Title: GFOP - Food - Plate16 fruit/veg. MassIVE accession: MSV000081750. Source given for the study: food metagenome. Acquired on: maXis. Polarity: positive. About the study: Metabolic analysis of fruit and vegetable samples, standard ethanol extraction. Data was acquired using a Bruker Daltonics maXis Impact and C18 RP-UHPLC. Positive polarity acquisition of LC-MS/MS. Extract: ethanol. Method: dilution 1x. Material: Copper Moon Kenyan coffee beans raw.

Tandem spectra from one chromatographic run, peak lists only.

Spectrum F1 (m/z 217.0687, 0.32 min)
m/z: 110.060 125.072 128.072 148.061 160.061 198.109 202.111
Intensity: 1000 63 114 63 57 49 86

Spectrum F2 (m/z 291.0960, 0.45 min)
m/z: 111.043 121.025 245.136 289.124 291.096
Intensity: 55 75 62 107 1000

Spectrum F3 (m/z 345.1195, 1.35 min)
m/z: 135.042 145.029 163.039 164.042 335.102
Intensity: 194 121 1000 84 53

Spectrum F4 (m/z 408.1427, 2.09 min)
m/z: 122.042 135.032 138.067 144.037 149.081 153.042 166.045 175.051 194.078 195.088 196.050 201.071 204.063 210.077 217.070 223.068 225.064 232.073 233.038 233.075 234.069 235.081 241.078 242.081 251.046 269.056 273.050 287.067 320.107
Intensity: 34 22 41 96 26 95 167 105 74 182 63 38 178 100 396 64 21 651 21 34 24 126 1000 43 29 71 68 117 238

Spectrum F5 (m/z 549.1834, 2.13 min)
m/z: 138.066 163.039 164.043 195.088 196.090
Intensity: 28 270 24 1000 103

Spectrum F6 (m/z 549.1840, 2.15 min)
m/z: 138.066 163.039 164.043 195.088 196.090
Intensity: 30 267 23 1000 110

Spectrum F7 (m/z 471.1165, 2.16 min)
m/z: 84.959 102.968 117.035 120.982 135.044 145.028 163.038 164.043 185.014 195.088 196.089 203.022 213.011 231.017 249.024 267.041 273.030 279.043 285.040 287.067 291.021 292.040 293.038 297.052 315.062 316.065 369.046 393.062 405.077 411.061 429.071 469.171
Intensity: 331 97 39 43 94 59 835 117 36 327 56 46 58 75 56 46 135 73 31 39 36 31 39 415 1000 113 45 41 39 96 97 33

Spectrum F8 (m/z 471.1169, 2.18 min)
m/z: 84.960 102.970 135.045 145.023 163.039 164.043 187.027 195.089 203.023 213.006 214.051 221.035 231.017 249.027 255.023 267.042 273.029 279.042 285.052 287.065 293.036 295.035 297.051 298.048 315.063 316.066 341.050 359.067 369.050 393.023 405.070 411.067 429.069 430.071 447.073 469.114
Intensity: 243 116 136 106 1000 108 50 418 38 43 36 33 52 41 49 77 143 122 37 62 33 40 408 57 996 80 48 34 40 33 41 146 250 34 47 45

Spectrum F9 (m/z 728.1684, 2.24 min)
m/z: 163.039 164.043 355.104 359.076 374.076 377.085 378.089 585.122
Intensity: 284 30 38 29 31 1000 137 24

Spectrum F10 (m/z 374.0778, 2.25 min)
m/z: 135.042 145.028 163.040 164.041 195.088 215.052 255.019 273.028
Intensity: 186 112 1000 91 161 162 55 123

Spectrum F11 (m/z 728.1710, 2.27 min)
m/z: 163.039 164.042 197.043 215.054 355.103 374.075 377.085 378.089 411.060
Intensity: 285 38 24 28 38 23 1000 113 25

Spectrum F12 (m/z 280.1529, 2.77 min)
m/z: 145.028 177.055 203.073 206.056 221.082 222.087 268.059
Intensity: 252 413 53 47 1000 72 54

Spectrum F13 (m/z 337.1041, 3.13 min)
m/z: 91.055 119.049 120.081 145.028 147.044 148.048 163.039 164.041 296.095 335.147 337.107
Intensity: 33 120 35 38 1000 38 367 32 32 56 69

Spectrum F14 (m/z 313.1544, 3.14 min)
m/z: 105.033 119.044 147.044 148.046 149.060 160.078 176.108 188.073 217.075 218.118 219.120 240.100 268.107 286.112 311.142
Intensity: 93 44 1000 162 170 52 83 56 45 305 92 64 44 62 62

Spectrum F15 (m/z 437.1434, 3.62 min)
m/z: 99.045 135.043 136.060 138.096 145.027 149.063 163.040 177.056 215.070 229.088 242.088 243.065 434.177 435.119 435.160 435.222 437.142
Intensity: 48 54 55 48 66 53 276 126 51 92 48 72 70 54 58 69 1000

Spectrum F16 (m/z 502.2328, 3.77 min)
m/z: 127.039 131.086 133.101 137.059 145.048 147.116 159.118 163.038 170.034 177.009 183.117 185.131 197.133 200.045 203.052 203.109 211.146 219.014 229.122 239.146 239.179 240.101 240.182 257.154 257.190 267.174 285.185 286.188 303.191 351.140 419.171 437.187 438.190 479.196 500.178 500.222
Intensity: 91 47 46 55 60 39 66 64 72 40 105 68 41 135 92 43 87 61 129 52 277 42 76 50 81 87 1000 142 110 42 52 64 55 42 52 60

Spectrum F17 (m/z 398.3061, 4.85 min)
m/z: 120.081 137.063 191.081 230.120 257.080 378.133 396.135 396.186 396.262 398.307
Intensity: 59 34 180 32 31 47 55 31 56 1000

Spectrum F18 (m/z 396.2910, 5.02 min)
m/z: 93.070 96.044 119.088 135.115 147.115 151.073 159.118 163.041 164.107 166.082 175.065 197.096 205.047 227.096 253.198 255.214 257.110 258.114 299.202 357.203 394.168 394.246 396.289
Intensity: 45 35 34 35 59 42 100 38 36 34 33 33 35 37 53 64 38 38 35 98 80 62 1000

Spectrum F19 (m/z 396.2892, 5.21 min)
m/z: 122.095 123.099 135.118 145.103 257.222 260.131 268.105 285.109 365.247 366.256 394.148 394.277 396.290
Intensity: 332 54 51 31 36 34 35 35 89 47 63 174 1000

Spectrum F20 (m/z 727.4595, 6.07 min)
m/z: 72.081 86.096 143.109 157.135 171.115 173.130 185.127 186.129 245.184 284.197 285.178 295.165 296.160 313.177 314.178 316.226 366.239 367.237 384.250 385.252 394.177 394.233 395.235 396.238 412.244 413.248 414.240 483.281 484.283 485.287 596.366 597.366 725.300
Intensity: 61 35 21 58 48 32 110 23 91 26 33 259 22 427 81 39 47 37 143 29 37 654 163 33 1000 233 31 960 258 40 58 26 27

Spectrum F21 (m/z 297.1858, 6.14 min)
m/z: 91.054 93.069 105.070 107.049 107.083 109.063 119.086 121.065 129.069 131.049 131.086 133.067 133.099 143.085 145.065 145.100 147.081 147.114 155.086 157.064 169.100 171.115 173.096 175.112 181.100 183.117 185.133 195.116 199.109 223.113 237.128 239.145 251.180 279.174 280.178 297.188
Intensity: 152 171 186 440 110 142 214 1000 214 638 179 215 122 233 333 373 596 144 132 141 244 141 118 126 105 157 146 138 140 106 127 171 195 808 141 763

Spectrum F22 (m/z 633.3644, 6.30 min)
m/z: 85.065 86.069 97.026 109.029 119.087 127.040 145.049 145.104 211.097 211.148 216.125 229.108 230.112 239.179 240.181 241.194 247.118 257.155 267.158 267.174 285.187 286.190 303.195 313.162 331.113 331.176 332.174 437.199 438.198 615.360 630.284
Intensity: 406 70 174 164 56 488 48 57 119 68 93 1000 161 136 38 43 68 75 61 74 442 60 42 167 45 569 112 124 45 49 39

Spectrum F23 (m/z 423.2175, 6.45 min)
m/z: 127.040 131.084 143.079 147.080 147.120 157.102 159.118 171.119 205.047 245.083 279.178 311.205 377.257 379.188 423.218
Intensity: 68 31 21 45 35 25 25 24 118 24 22 30 24 29 1000

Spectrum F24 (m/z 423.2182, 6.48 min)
m/z: 127.039 153.018 160.083 161.060 205.048 223.145 229.089 421.214 423.219
Intensity: 47 46 42 55 173 39 46 42 1000

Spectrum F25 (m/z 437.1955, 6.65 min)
m/z: 95.047 133.068 160.078 303.122 409.187 427.197 435.217 435.249 437.194
Intensity: 57 67 103 87 189 53 80 82 1000

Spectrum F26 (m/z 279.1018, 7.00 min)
m/z: 105.034 105.070 119.084 121.065 131.050 133.062 133.100 145.026 147.118 152.063 165.070 166.076 167.086 168.091 169.096 171.079 173.092 176.062 177.070 178.077 179.084 180.089 183.085 194.073 195.081 196.083 197.091 205.071 206.077 223.076 223.111 224.077 233.059 237.165 251.072 277.158
Intensity: 51 45 40 30 51 56 24 65 47 139 198 72 1000 117 33 39 66 33 290 444 313 63 25 141 862 97 27 195 45 416 39 65 70 27 29 36

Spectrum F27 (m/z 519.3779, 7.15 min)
m/z: 104.105 146.059 162.056 173.073 174.056 175.059 184.073 185.076 191.081 501.372
Intensity: 57 70 122 67 517 100 1000 79 128 48

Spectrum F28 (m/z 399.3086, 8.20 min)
m/z: 175.016 231.080 399.309
Intensity: 169 133 1000

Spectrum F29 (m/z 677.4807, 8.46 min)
m/z: 231.143 331.216 349.273 350.258 350.759 351.766 353.267 359.262 359.764 387.244 675.461 677.482
Intensity: 119 38 46 1000 446 34 479 64 47 70 38 990

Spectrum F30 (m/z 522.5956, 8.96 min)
m/z: 381.334 465.342 522.597
Intensity: 60 103 1000

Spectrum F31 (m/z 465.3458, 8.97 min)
m/z: 450.340 451.326 465.346
Intensity: 52 44 1000

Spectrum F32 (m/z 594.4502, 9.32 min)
m/z: 96.044 145.065 146.067 160.073 162.088 277.159 296.202 297.201 300.291 314.203 576.442 594.453
Intensity: 50 1000 209 41 41 149 84 78 68 96 45 784

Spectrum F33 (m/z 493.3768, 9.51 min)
m/z: 160.075 493.378
Intensity: 6 1000

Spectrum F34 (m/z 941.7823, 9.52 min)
m/z: 160.076 161.079 177.103 454.369 455.370 471.395 472.398 473.402
Intensity: 467 56 215 60 21 1000 323 55

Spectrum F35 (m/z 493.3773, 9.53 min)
m/z: 160.074 493.377
Intensity: 21 1000

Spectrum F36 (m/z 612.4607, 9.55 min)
m/z: 166.085 223.069 338.206 355.068 356.227 594.452 609.411 610.408 612.463
Intensity: 19 22 26 24 22 56 23 26 1000

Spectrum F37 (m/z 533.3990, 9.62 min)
m/z: 145.065 146.068 160.076
Intensity: 1000 162 31

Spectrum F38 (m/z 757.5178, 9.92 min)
m/z: 109.103 175.132 184.074 186.125 233.170 337.169 337.276 389.260 505.342 563.378 575.513 631.566 632.564 633.575 679.469 680.476 737.483 755.455 757.518
Intensity: 30 31 323 47 24 59 23 25 66 42 105 100 79 31 29 26 24 56 1000

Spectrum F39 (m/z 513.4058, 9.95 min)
m/z: 146.059 148.037 148.075 160.076 164.073 174.049 175.086 176.070 177.076 177.100 190.088 191.081 193.098 194.103 202.086 203.091 219.114 497.411 498.407 510.562 513.409
Intensity: 67 58 96 259 76 52 729 936 74 39 46 237 388 45 1000 76 39 134 53 76 188

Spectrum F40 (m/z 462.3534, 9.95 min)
m/z: 160.076 161.080
Intensity: 1000 185
